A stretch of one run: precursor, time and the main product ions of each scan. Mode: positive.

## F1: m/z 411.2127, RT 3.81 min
81.033 (1), 81.070 (1), 109.028 (1), 151.073 (1), 163.072 (1), 165.088 (1), 195.098 (1), 214.108 (1), 253.111 (1), 299.123 (1), 317.099 (1), 333.172 (1), 349.234 (1), 351.183 (1), 370.162 (1), 379.131 (1), 383.217 (2), 393.228 (1), 411.212 (100)

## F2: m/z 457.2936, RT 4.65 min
59.049 (44), 69.070 (64), 81.070 (97), 83.085 (54), 86.096 (73), 93.070 (66), 95.085 (99), 97.065 (41), 99.080 (79), 105.070 (42), 107.085 (81), 109.101 (100), 111.116 (43), 119.085 (44), 121.101 (100), 123.116 (92), 125.096 (49), 127.111 (82), 133.101 (51), 135.116 (56), 145.101 (49), 147.116 (47), 159.116 (43), 189.090 (49), 229.158 (41), 283.169 (43), 421.274 (42), 439.283 (71)

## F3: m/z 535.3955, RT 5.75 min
517.389 (1), 535.395 (100)

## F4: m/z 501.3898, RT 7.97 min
315.230 (1), 501.389 (100)

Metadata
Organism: Alternaria
Instrument: Q Exactive
Material: fungal culture extract
Time: 3 weeks
Method: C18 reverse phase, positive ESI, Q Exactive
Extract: ethyl acetate
Study: Chemical and Genetic Fungal Diversity
Tags: LCMS, ALTERNARIA
MassIVE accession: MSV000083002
